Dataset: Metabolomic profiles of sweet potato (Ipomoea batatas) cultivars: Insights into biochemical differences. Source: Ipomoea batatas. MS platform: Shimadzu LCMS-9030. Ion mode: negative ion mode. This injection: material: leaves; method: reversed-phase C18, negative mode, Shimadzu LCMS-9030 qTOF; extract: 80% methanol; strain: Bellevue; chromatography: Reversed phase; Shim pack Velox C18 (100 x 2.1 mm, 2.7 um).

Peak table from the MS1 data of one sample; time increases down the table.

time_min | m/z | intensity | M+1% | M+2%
6.67 | 807.3268 | 1.4e3 | - | -
6.67 | 781.3399 | 1.2e3 | - | -
6.67 | 559.9702 | 1.1e3 | - | -
6.67 | 559.7604 | 1.1e3 | - | -
6.67 | 503.2975 | 1.6e3 | - | -
6.67 | 277.1578 | 1.6e3 | - | -
6.67 | 740.3716 | 8.4e2 | - | -
6.67 | 683.2221 | 8.2e2 | - | -
6.68 | 559.8989 | 1.8e3 | - | -
6.68 | 859.3582 | 9.0e2 | - | -
6.68 | 775.3539 | 3.2e3 | 43 | -
6.68 | 566.3340 | 1.4e3 | - | -
6.68 | 561.1988 | 1.0e3 | - | -
6.69 | 697.3666 | 1.2e3 | - | -
6.69 | 559.5911 | 1.7e3 | - | -
6.69 | 773.3758 | 1.4e3 | - | -
6.69 | 630.3047 | 1.2e3 | - | -
6.70 | 634.2472 | 1.7e3 | - | -
6.70 | 577.4150 | 3.3e3 | - | -
6.70 | 535.3136 | 2.6e3 | 35 | -
6.70 | 559.8032 | 1.0e3 | - | -
6.71 | 560.4598 | 3.3e3 | - | -
6.71 | 560.4350 | 1.9e3 | - | -
6.71 | 648.2627 | 1.3e3 | 56 | -
6.71 | 539.2545 | 1.1e3 | - | -
6.71 | 637.2269 | 9.7e2 | - | -
6.72 | 689.3529 | 1.3e3 | - | -
6.72 | 713.2449 | 2.9e3 | - | -
6.72 | 597.2900 | 1.1e3 | - | -
6.73 | 560.5316 | 1.1e3 | - | -
6.73 | 559.4579 | 3.0e3 | - | -
6.73 | 581.4452 | 1.1e3 | - | -
6.73 | 559.4279 | 1.0e3 | - | -
6.73 | 594.4052 | 1.0e3 | - | -
6.73 | 578.8738 | 2.8e3 | - | -
6.73 | 593.3943 | 1.6e3 | - | -
6.73 | 576.9776 | 1.3e3 | - | -
6.73 | 781.2324 | 9.5e2 | - | -
6.74 | 635.2294 | 2.2e3 | 36 | -
6.74 | 653.3770 | 1.8e3 | 45 | -
6.74 | 559.4413 | 1.5e3 | - | -
6.74 | 576.2082 | 1.4e3 | - | -
6.74 | 580.1250 | 1.3e3 | - | -
6.74 | 580.9578 | 1.9e3 | - | -
6.74 | 701.3887 | 1.3e3 | - | -
6.74 | 771.3136 | 1.0e3 | - | -
6.75 | 629.2289 | 2.0e3 | 49 | -
6.75 | 594.4184 | 1.2e3 | - | -
6.75 | 578.7018 | 3.3e3 | - | -
6.75 | 580.5118 | 1.5e3 | - | -
6.75 | 574.7973 | 1.2e3 | - | -
6.75 | 580.5479 | 1.5e3 | - | -
6.76 | 580.0629 | 2.2e3 | - | -
6.76 | 579.8790 | 2.7e3 | - | -
6.76 | 298.1568 | 9.8e2 | - | -
6.76 | 575.2180 | 8.1e2 | - | -
6.76 | 579.7056 | 1.5e3 | - | -
6.76 | 580.8945 | 1.2e3 | - | -
6.76 | 580.5838 | 1.2e3 | - | -
6.76 | 581.0312 | 1.1e3 | - | -
6.76 | 593.1609 | 8.4e2 | - | -
6.77 | 593.4259 | 2.6e3 | - | -
6.77 | 579.5091 | 2.3e3 | - | -
6.77 | 581.4774 | 8.8e2 | - | -
6.77 | 581.1236 | 8.5e2 | - | -
6.78 | 580.9269 | 1.7e3 | - | -
6.78 | 578.5635 | 3.2e3 | 149 | -
6.78 | 579.9735 | 2.5e3 | - | -
6.78 | 576.2004 | 1.5e3 | - | -
6.78 | 594.4362 | 1.1e3 | - | -
6.78 | 678.1983 | 3.2e3 | - | -
6.78 | 579.2120 | 2.2e3 | 100 | -
6.79 | 578.5896 | 2.9e3 | - | -
6.79 | 576.1260 | 9.2e2 | - | -
6.79 | 578.7331 | 3.2e3 | 40 | -
6.79 | 579.9069 | 2.5e3 | - | -
6.79 | 581.9564 | 8.2e2 | - | -
6.79 | 693.1995 | 3.4e3 | 46 | -
6.79 | 679.1966 | 2.9e3 | - | -
6.79 | 579.7713 | 1.6e3 | - | -
6.79 | 594.3866 | 1.1e3 | - | -
6.79 | 574.9444 | 1.0e3 | - | -
6.79 | 579.6517 | 9.8e2 | - | -
6.80 | 581.5120 | 9.7e2 | 58 | -
6.80 | 580.0026 | 2.4e3 | - | -
6.80 | 576.6462 | 1.1e3 | - | -
6.80 | 581.5528 | 9.9e2 | - | -
6.80 | 579.4752 | 2.4e3 | - | -
6.80 | 580.4752 | 2.0e3 | 93 | -
6.80 | 718.1931 | 1.4e3 | - | -
6.80 | 136.8915 | 9.4e2 | - | -
6.81 | 561.4654 | 2.1e3 | - | -
6.81 | 681.1932 | 1.2e3 | - | -
6.81 | 680.1987 | 1.2e3 | - | -
6.81 | 573.0056 | 1.1e3 | - | -
6.81 | 574.9641 | 9.9e2 | 71 | -
6.81 | 574.8135 | 1.2e3 | - | -
6.81 | 575.2584 | 1.2e3 | - | -
6.81 | 575.0241 | 1.0e3 | - | -
6.82 | 579.5753 | 2.2e3 | 101 | -
6.82 | 576.9417 | 1.6e3 | - | -
6.82 | 579.8711 | 3.3e3 | - | -
6.82 | 594.3930 | 1.3e3 | - | -
6.82 | 574.7022 | 1.0e3 | - | -
6.82 | 576.9247 | 1.1e3 | - | -
6.82 | 348.2554 | 1.1e3 | - | -
6.82 | 579.6610 | 1.1e3 | 50 | -
6.82 | 574.6660 | 8.3e2 | - | -
6.83 | 580.0314 | 2.4e3 | - | -
6.83 | 581.0612 | 1.4e3 | - | -
6.83 | 662.2623 | 1.1e3 | - | -
6.83 | 134.8943 | 2.3e3 | - | -
6.83 | 561.4787 | 1.3e3 | - | -
6.84 | 661.2620 | 2.3e3 | - | -
6.84 | 578.6727 | 2.2e3 | - | -
6.84 | 579.8015 | 2.1e3 | - | -
6.84 | 732.2066 | 1.0e3 | 55 | -
6.84 | 574.7305 | 8.6e2 | - | -
6.84 | 579.6214 | 1.6e3 | - | -
6.84 | 561.4435 | 9.8e2 | - | -
6.85 | 553.2982 | 2.1e3 | 33 | -
6.85 | 697.2287 | 1.4e3 | - | -
6.85 | 593.4413 | 1.2e3 | - | -
6.85 | 719.1954 | 9.8e2 | - | -
6.85 | 581.3916 | 9.7e2 | - | -
6.85 | 731.2043 | 1.9e3 | - | -
6.85 | 575.2559 | 1.1e3 | - | -
6.85 | 581.0933 | 9.9e2 | - | -
6.86 | 579.8821 | 2.2e3 | - | -
6.86 | 717.1881 | 2.1e3 | - | -
6.86 | 662.2650 | 9.7e2 | - | -
6.86 | 581.9746 | 8.1e2 | - | -
6.86 | 689.3536 | 1.8e3 | 36 | -
6.86 | 299.2594 | 9.8e2 | - | -
6.86 | 785.3285 | 2.5e3 | 53 | -
6.87 | 580.9748 | 2.1e3 | - | -
6.87 | 701.3883 | 1.6e3 | - | -
6.87 | 565.2705 | 1.3e3 | - | -
6.87 | 578.8519 | 2.9e3 | - | -
6.87 | 593.4108 | 1.7e3 | - | -
6.87 | 653.3769 | 2.4e3 | - | -
6.87 | 771.3126 | 1.2e3 | - | -
6.88 | 582.2810 | 1.3e3 | - | -
6.88 | 200.8587 | 1.0e3 | - | -
6.88 | 714.2484 | 1.0e3 | - | -
6.88 | 544.2665 | 9.1e2 | - | -
6.89 | 581.0033 | 1.1e3 | - | -
6.89 | 579.6568 | 9.2e2 | - | -
6.89 | 309.1745 | 3.2e3 | - | -
6.89 | 576.3316 | 1.3e3 | - | -
6.90 | 573.2908 | 8.7e2 | - | -
6.90 | 579.5954 | 8.7e2 | - | -
6.90 | 576.2021 | 2.1e3 | - | -
6.90 | 576.7493 | 9.3e2 | - | -
6.91 | 593.4081 | 1.1e3 | - | -
6.91 | 574.5032 | 8.8e2 | - | -
6.91 | 575.2561 | 8.4e2 | - | -
6.91 | 474.3667 | 8.2e2 | - | -
6.91 | 579.2138 | 2.4e3 | - | -
6.91 | 575.1915 | 2.1e3 | - | -
6.91 | 771.3150 | 8.9e2 | - | -
6.92 | 579.8366 | 1.6e3 | - | -
6.92 | 576.8623 | 1.2e3 | - | -
6.92 | 581.9738 | 8.4e2 | - | -
6.93 | 580.8554 | 1.0e3 | - | -
6.93 | 605.2303 | 8.3e2 | - | -
6.93 | 503.2429 | 2.0e3 | - | -
6.94 | 515.3236 | 2.3e3 | - | -
6.94 | 613.3009 | 1.0e3 | - | -
6.94 | 719.1936 | 9.2e2 | - | -
6.94 | 749.3982 | 8.8e2 | - | -
6.94 | 555.2721 | 1.4e3 | - | -
6.94 | 615.2487 | 1.0e3 | - | -
6.95 | 577.8652 | 2.3e3 | - | -
6.95 | 577.8482 | 2.0e3 | - | -
6.95 | 577.6074 | 1.7e3 | - | -
6.95 | 580.9606 | 1.1e3 | - | -
6.96 | 554.2738 | 3.1e3 | - | -
6.97 | 577.0176 | 2.0e3 | - | -
6.97 | 781.2332 | 8.4e2 | - | -
6.97 | 279.2333 | 9.9e2 | - | -
6.97 | 572.2997 | 8.2e2 | - | -
6.98 | 561.4799 | 1.5e3 | - | -
6.98 | 554.3024 | 1.4e3 | - | -
6.98 | 863.3885 | 9.2e2 | - | -
6.98 | 621.2409 | 9.6e2 | - | -
6.99 | 577.5526 | 2.5e3 | - | -
6.99 | 579.8849 | 1.5e3 | - | -
6.99 | 279.1641 | 1.4e3 | - | -
6.99 | 573.2463 | 9.3e2 | - | -
6.99 | 561.4633 | 1.7e3 | - | -
7.00 | 542.2513 | 2.2e3 | - | -
7.00 | 579.8380 | 1.4e3 | - | -
7.00 | 594.4374 | 1.2e3 | - | -
7.00 | 578.3755 | 1.9e3 | - | -
7.00 | 620.1958 | 8.2e2 | - | -
7.01 | 578.0962 | 1.5e3 | - | -
7.01 | 577.9709 | 1.4e3 | - | -
7.01 | 474.3803 | 1.2e3 | - | -
7.01 | 576.1906 | 1.1e3 | - | -
